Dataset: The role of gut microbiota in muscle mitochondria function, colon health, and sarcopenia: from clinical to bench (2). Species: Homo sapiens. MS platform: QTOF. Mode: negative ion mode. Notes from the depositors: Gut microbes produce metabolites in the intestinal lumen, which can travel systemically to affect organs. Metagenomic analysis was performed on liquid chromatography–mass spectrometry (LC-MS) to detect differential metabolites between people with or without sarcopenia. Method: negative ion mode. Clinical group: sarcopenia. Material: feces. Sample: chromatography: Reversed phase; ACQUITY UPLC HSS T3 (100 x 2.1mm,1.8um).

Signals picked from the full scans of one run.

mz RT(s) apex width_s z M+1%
325.897 237 1.4e3 6 - -
197.903 237 5.2e2 59 - -
184.879 237 3.9e2 10 - -
393.893 237 3.4e2 20 - -
1036.993 237 2.7e2 7 - -
337.176 237 4.6e2 5 - -
213.113 237 4.2e2 19 - -
677.137 238 8.6e2 3 - -
145.862 238 3.4e2 9 - -
187.007 238 1.1e3 4 - -
415.201 238 5.7e2 5 - -
704.034 238 3.2e2 2 - -
281.248 238 2.9e2 4 - -
736.247 239 4.2e2 2 - -
271.061 239 3.0e2 2 - -
585.315 239 1.3e3 3 - -
287.092 239 1.1e3 3 - -
238.074 239 9.8e2 4 - -
256.155 239 6.0e2 10 - -
493.242 239 4.5e2 2 - -
300.943 239 3.8e2 3 - -
291.988 239 3.0e2 3 - -
136.077 240 1.1e3 6 - -
386.156 240 1.1e3 6 - -
241.049 240 8.8e2 3 - -
214.030 240 6.2e2 3 - -
500.218 240 6.0e2 2 - -
361.134 240 5.2e2 5 - -
279.171 240 4.9e2 5 - -
421.127 240 4.8e2 6 - -
193.816 240 4.5e2 57 - -
317.034 240 4.2e2 3 - -
185.082 240 2.8e2 4 - -
305.150 240 1.2e3 4 - -
298.946 240 7.3e2 3 - -
320.906 240 5.0e2 2 - -
119.947 240 3.2e2 9 - -
215.129 241 6.9e2 44 - -
307.165 241 5.5e2 6 - -
111.075 241 4.9e2 2 - -
314.060 241 4.6e2 3 - -
271.154 241 3.2e2 8 - -
489.943 241 1.1e3 3 - -
491.940 241 9.3e2 3 - -
99.926 241 4.1e2 16 - -
317.148 241 4.0e2 2 - -
443.098 241 3.7e2 2 - -
453.967 242 1.5e3 3 - -
193.051 242 8.6e2 3 - -
455.964 242 7.9e2 3 - -
427.070 242 7.4e2 3 - -
435.178 242 4.3e2 2 - -
548.270 242 4.1e2 5 - -
374.087 242 1.4e3 3 - -
261.161 243 1.4e3 6 - -
489.212 243 1.3e3 7 1 37
552.206 243 7.1e2 3 - -
559.204 243 5.5e2 2 - -
525.187 243 4.1e2 5 - -
125.874 244 9.9e2 7 - -
234.041 244 8.9e2 3 - -
328.042 244 7.4e2 4 - -
160.810 244 4.2e2 5 - -
265.046 244 1.4e3 4 - -
363.098 244 1.4e3 3 - -
423.118 244 1.3e3 3 - -
190.051 244 1.2e3 4 - -
437.098 244 1.1e3 4 - -
218.046 244 8.4e2 3 - -
132.046 244 7.5e2 4 - -
405.108 244 7.4e2 3 - -
116.051 244 6.3e2 3 - -
127.871 244 6.3e2 6 - -
203.046 244 5.4e2 4 - -
380.902 244 4.7e2 3 - -
146.025 244 4.7e2 2 - -
365.112 244 4.5e2 3 - -
468.103 244 4.1e2 2 - -
319.107 244 3.9e2 2 - -
344.927 244 3.6e2 3 - -
377.113 244 3.6e2 3 - -
289.043 244 3.5e2 3 - -
176.035 244 3.2e2 2 - -
391.093 244 3.2e2 2 - -
484.099 244 2.9e2 2 - -
407.089 244 2.7e2 2 - -
453.092 244 2.7e2 3 - -
526.282 245 1.1e3 3 - -
349.118 245 1.1e3 4 1 26
236.056 245 1.1e3 4 - -
421.104 245 1.1e3 3 - -
328.931 245 1.1e3 4 - -
130.066 245 1.0e3 4 - -
330.928 245 7.3e2 3 - -
160.040 245 6.6e2 3 - -
375.097 245 6.1e2 3 - -
439.113 245 5.4e2 3 - -
347.103 245 5.2e2 3 - -
142.066 245 4.9e2 2 - -
407.123 245 4.9e2 3 - -
131.038 245 4.7e2 2 - -
256.038 245 4.5e2 3 - -
186.056 245 4.5e2 3 - -
361.082 245 3.2e2 3 - -
172.040 245 7.5e2 4 - -
491.227 245 6.7e2 2 - -
435.083 245 5.0e2 3 - -
186.114 245 3.0e2 2 - -
398.157 246 4.6e2 6 - -
245.139 246 1.3e3 4 - -
191.046 246 1.1e3 5 - -
201.802 246 8.5e2 57 - -
262.025 246 5.0e2 4 - -
213.113 246 4.5e2 39 - -
983.990 246 3.3e2 19 - -
113.989 246 2.5e2 6 - -
183.064 247 7.7e2 2 - -
259.049 247 6.9e2 2 - -
348.165 247 5.8e2 2 - -
339.156 247 3.8e2 2 - -
303.135 247 3.3e2 3 - -
483.258 247 3.2e2 3 - -
187.098 247 4.0e2 26 - -
153.092 247 4.0e2 2 - -
199.097 248 4.9e2 3 - -
477.248 248 4.0e2 2 - -
694.157 249 1.1e3 3 - -
752.085 249 6.2e2 3 - -
746.100 249 3.1e2 2 - -
99.082 249 3.0e2 4 - -
327.086 249 8.6e2 4 - -
774.017 249 8.3e2 3 - -
723.172 249 8.2e2 3 - -
698.068 249 8.1e2 3 - -
691.182 249 7.3e2 3 - -
730.133 249 6.3e2 3 - -
729.128 249 6.2e2 3 - -
669.138 249 3.9e2 3 - -
229.107 249 3.2e2 2 - -
286.048 249 3.0e2 2 - -
667.139 250 9.0e2 3 - -
187.861 250 4.8e2 18 - -
289.163 250 4.6e2 3 - -
195.029 250 4.2e2 5 - -
502.219 250 2.7e2 4 - -
305.150 251 4.6e2 3 - -
170.884 251 3.6e2 5 - -
514.892 251 3.3e2 5 - -
393.893 252 4.1e2 11 - -
189.858 252 2.8e2 7 - -
463.305 252 8.5e2 2 - -
561.269 252 6.8e2 3 - -
243.896 252 5.9e2 10 - -
333.138 252 5.3e2 4 - -
257.139 252 5.1e2 3 - -
281.082 252 5.0e2 2 - -
483.258 252 4.3e2 6 - -
359.207 252 3.4e2 6 - -
194.955 252 3.0e2 3 - -
222.952 253 8.2e2 25 - -
335.156 253 7.5e2 3 - -
245.139 253 6.3e2 3 - -
335.106 253 4.2e2 3 - -
113.989 253 2.6e2 4 - -
337.120 253 8.2e2 3 - -
364.139 253 7.4e2 3 - -
361.165 253 6.0e2 2 - -
222.833 253 4.8e2 7 - -
463.980 253 4.6e2 2 - -
461.983 253 3.8e2 2 - -
203.886 253 3.6e2 3 - -
359.149 253 3.5e2 2 - -
141.092 253 2.9e2 4 - -
299.129 254 8.8e2 4 - -
333.182 254 5.8e2 4 - -
168.887 254 3.7e2 17 - -
165.912 254 3.4e2 4 - -
287.149 254 3.1e2 3 - -
487.196 254 1.1e3 3 1 26
567.277 254 4.4e2 2 - -
383.181 254 3.3e2 5 - -
173.118 254 3.1e2 3 - -
570.252 255 1.3e3 3 - -
574.162 255 1.1e3 3 - -
610.139 255 8.8e2 2 - -
543.232 255 8.8e2 3 - -
605.223 255 8.2e2 3 - -
612.137 255 6.7e2 2 - -
500.169 255 3.6e2 2 - -
308.114 255 9.1e2 3 - -
241.144 255 4.7e2 2 - -
343.142 255 4.2e2 3 - -
576.161 255 3.9e2 2 - -
78.959 255 3.7e2 16 - -
370.161 255 2.7e2 3 - -
432.032 256 4.8e2 2 - -
828.389 256 4.3e2 2 - -
259.049 256 9.7e2 3 - -
262.024 256 5.1e2 2 - -
434.029 256 4.3e2 2 - -
